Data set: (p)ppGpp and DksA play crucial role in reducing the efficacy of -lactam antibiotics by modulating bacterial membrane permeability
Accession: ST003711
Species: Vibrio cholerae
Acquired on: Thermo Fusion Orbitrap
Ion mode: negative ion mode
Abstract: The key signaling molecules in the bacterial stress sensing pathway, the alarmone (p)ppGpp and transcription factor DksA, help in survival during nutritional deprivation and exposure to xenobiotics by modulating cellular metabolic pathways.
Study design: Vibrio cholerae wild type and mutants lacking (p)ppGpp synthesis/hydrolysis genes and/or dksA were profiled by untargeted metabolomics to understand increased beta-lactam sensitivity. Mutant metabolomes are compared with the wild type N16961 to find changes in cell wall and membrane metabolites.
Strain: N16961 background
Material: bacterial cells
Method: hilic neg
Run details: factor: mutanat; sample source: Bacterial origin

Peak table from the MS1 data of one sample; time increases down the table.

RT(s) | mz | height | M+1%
444 | 360.9710 | 1.1e4 | -
444 | 113.9933 | 9.4e3 | -
446 | 127.9964 | 5.0e4 | -
446 | 716.9974 | 4.2e4 | -
446 | 664.9837 | 3.7e4 | -
446 | 141.1143 | 3.6e4 | -
446 | 576.9520 | 2.9e4 | -
446 | 676.9647 | 2.7e4 | -
446 | 658.9553 | 2.4e4 | -
446 | 140.9865 | 2.3e4 | -
446 | 729.9752 | 2.1e4 | -
446 | 446.9641 | 2.1e4 | -
446 | 140.9139 | 2.1e4 | -
446 | 141.0692 | 2.0e4 | -
446 | 594.9613 | 1.8e4 | -
446 | 966.9597 | 1.8e4 | -
446 | 740.9595 | 1.7e4 | -
446 | 141.1202 | 1.7e4 | -
446 | 140.9638 | 1.5e4 | -
446 | 141.0464 | 1.4e4 | -
446 | 720.9505 | 1.4e4 | -
446 | 117.9756 | 1.4e4 | -
446 | 398.9878 | 1.1e4 | -
448 | 142.9959 | 5.5e4 | -
448 | 630.9602 | 3.4e4 | -
448 | 428.9771 | 3.1e4 | -
448 | 712.9638 | 3.1e4 | -
448 | 225.1109 | 2.9e4 | -
448 | 232.9657 | 2.9e4 | -
448 | 314.9689 | 2.8e4 | -
448 | 582.9809 | 2.6e4 | -
448 | 143.9912 | 2.3e4 | -
448 | 688.9450 | 2.0e4 | -
448 | 606.9419 | 2.0e4 | -
448 | 264.9709 | 1.8e4 | -
448 | 860.9388 | 1.6e4 | -
448 | 696.9326 | 1.6e4 | -
448 | 240.9652 | 1.3e4 | -
450 | 344.9584 | 4.9e4 | -
450 | 286.9739 | 2.7e4 | -
450 | 204.9706 | 2.7e4 | -
450 | 548.9574 | 2.1e4 | -
450 | 238.9682 | 1.8e4 | -
450 | 466.9539 | 1.8e4 | -
451 | 384.9510 | 2.1e4 | -
451 | 302.9479 | 1.9e4 | -
451 | 222.9369 | 1.6e4 | -
451 | 100.9855 | 1.5e4 | -
451 | 74.9617 | 1.2e4 | -
451 | 622.9160 | 1.1e4 | -
451 | 248.9396 | 9.8e3 | -
451 | 330.9428 | 7.7e3 | -
453 | 220.9447 | 2.2e4 | -
453 | 376.9636 | 2.0e4 | -
453 | 524.9385 | 2.0e4 | -
453 | 442.9355 | 1.8e4 | -
453 | 482.9281 | 1.4e4 | -
453 | 400.9249 | 1.4e4 | -
453 | 118.9516 | 1.4e4 | -
453 | 458.9668 | 1.4e4 | -
453 | 484.9199 | 1.1e4 | -
453 | 540.9126 | 1.0e4 | -
453 | 564.9312 | 9.7e3 | -
453 | 119.9468 | 9.0e3 | -
453 | 384.8935 | 7.0e3 | -
453 | 322.9112 | 6.5e3 | -
453 | 146.9658 | 6.2e3 | -
453 | 458.8836 | 5.3e3 | -
453 | 662.9085 | 5.3e3 | -
455 | 360.9324 | 3.2e4 | -
455 | 146.0457 | 1.4e4 | -
455 | 336.9454 | 1.3e4 | -
455 | 418.8910 | 1.2e4 | -
455 | 500.8940 | 1.1e4 | -
455 | 598.8716 | 9.0e3 | -
455 | 402.9170 | 8.5e3 | -
455 | 582.8970 | 8.5e3 | -
455 | 135.0310 | 5.9e3 | -
455 | 375.2486 | 5.8e3 | -
455 | 420.8884 | 5.3e3 | -
457 | 278.9293 | 4.9e4 | -
457 | 238.9108 | 2.1e4 | -
457 | 254.9421 | 1.4e4 | -
457 | 498.9020 | 9.2e3 | -
457 | 180.8396 | 8.5e3 | -
457 | 240.9079 | 8.2e3 | -
457 | 376.8804 | 8.0e3 | -
457 | 474.8576 | 7.3e3 | -
457 | 564.8741 | 6.5e3 | -
457 | 380.9350 | 6.2e3 | -
457 | 123.0086 | 6.0e3 | -
457 | 580.9054 | 5.5e3 | -
457 | 540.8294 | 4.9e3 | -
458 | 259.0226 | 4.0e4 | -
458 | 336.8880 | 1.8e4 | -
458 | 318.9218 | 1.5e4 | -
458 | 352.9192 | 1.2e4 | -
458 | 434.9224 | 1.0e4 | -
458 | 294.8774 | 8.9e3 | -
458 | 338.8854 | 7.8e3 | -
458 | 302.8904 | 7.4e3 | -
458 | 143.9154 | 6.9e3 | -
458 | 143.9784 | 5.9e3 | -
458 | 380.8894 | 5.5e3 | -
458 | 574.8274 | 4.9e3 | -
460 | 134.8945 | 3.5e4 | -
460 | 294.9605 | 2.0e4 | -
460 | 516.8678 | 1.1e4 | -
460 | 400.8676 | 7.7e3 | -
460 | 220.8873 | 7.6e3 | -
460 | 354.9166 | 6.5e3 | -
460 | 264.9136 | 6.4e3 | -
460 | 230.8976 | 5.2e3 | -
462 | 92.9278 | 2.9e4 | -
462 | 236.9186 | 2.8e4 | -
462 | 94.9249 | 2.2e4 | -
462 | 154.0621 | 1.9e4 | -
462 | 115.0035 | 1.4e4 | -
462 | 132.8677 | 9.5e3 | -
462 | 614.8453 | 6.4e3 | -
462 | 638.8898 | 5.7e3 | -
462 | 372.8644 | 5.4e3 | -
462 | 171.0063 | 5.4e3 | -
462 | 280.9086 | 5.2e3 | -
462 | 362.9306 | 5.0e3 | -
464 | 338.9890 | 4.3e4 | 9
464 | 134.0471 | 4.2e4 | -
464 | 450.8963 | 9.3e3 | -
464 | 318.8644 | 8.6e3 | -
464 | 474.2218 | 6.6e3 | -
464 | 590.8017 | 6.2e3 | -
464 | 272.9135 | 5.6e3 | -
464 | 532.8995 | 4.9e3 | -
465 | 458.9094 | 1.3e4 | -
465 | 434.8647 | 1.3e4 | -
465 | 392.8544 | 8.7e3 | -
465 | 416.8989 | 7.8e3 | -
465 | 498.8445 | 6.7e3 | -
465 | 508.7975 | 5.9e3 | -
465 | 572.8347 | 5.5e3 | -
467 | 212.8741 | 1.1e4 | -
467 | 474.9408 | 9.0e3 | -
467 | 630.8195 | 8.5e3 | -
467 | 556.8865 | 8.1e3 | -
467 | 280.9274 | 7.5e3 | -
467 | 274.8874 | 6.0e3 | -
467 | 470.8415 | 5.8e3 | -
467 | 396.9089 | 5.7e3 | -
467 | 214.8663 | 5.2e3 | -
469 | 78.9589 | 1.8e4 | -
469 | 334.8958 | 1.6e4 | -
469 | 161.0454 | 1.4e4 | -
469 | 270.9161 | 1.1e4 | -
469 | 71.0136 | 9.6e3 | -
469 | 154.9281 | 6.8e3 | -
469 | 514.8759 | 6.7e3 | -
469 | 654.7809 | 5.8e3 | -
469 | 134.8660 | 4.8e3 | -
471 | 435.2698 | 7.7e3 | -
471 | 378.8856 | 6.6e3 | -
471 | 535.0848 | 6.2e3 | -
471 | 229.0119 | 5.8e3 | -
471 | 157.0517 | 5.4e3 | -
473 | 180.8398 | 8.9e3 | -
473 | 314.9058 | 8.7e3 | -
473 | 410.8200 | 7.0e3 | -
473 | 108.0213 | 5.3e3 | -
474 | 98.9667 | 5.0e4 | -
474 | 254.8848 | 2.7e4 | -
474 | 328.8174 | 1.1e4 | -
474 | 370.8907 | 7.1e3 | -
474 | 328.8748 | 5.7e3 | -
476 | 532.8419 | 9.0e3 | -
476 | 426.7942 | 7.9e3 | -
476 | 171.0662 | 6.2e3 | -
476 | 606.7758 | 6.0e3 | -
476 | 592.8632 | 5.2e3 | -
478 | 232.8374 | 7.1e3 | -
480 | 392.9378 | 1.4e4 | -
480 | 256.8820 | 1.2e4 | -
480 | 180.8399 | 1.0e4 | -
480 | 135.0310 | 7.0e3 | -
480 | 387.2755 | 5.8e3 | -
480 | 123.0086 | 5.2e3 | -
481 | 306.8353 | 7.1e3 | -
481 | 392.7970 | 6.3e3 | -
481 | 129.0192 | 5.8e3 | -
481 | 490.8315 | 5.8e3 | -
483 | 376.9063 | 2.2e4 | -
483 | 354.8594 | 1.3e4 | -
483 | 432.8728 | 9.0e3 | -
483 | 534.8396 | 6.7e3 | -
483 | 486.8156 | 6.5e3 | -
483 | 588.8087 | 4.9e3 | -
483 | 257.2399 | 4.9e3 | -
485 | 368.8932 | 1.3e4 | -
485 | 246.8716 | 7.7e3 | -
485 | 154.9750 | 6.4e3 | -
487 | 326.1109 | 5.0e3 | -
489 | 412.8829 | 8.6e3 | -
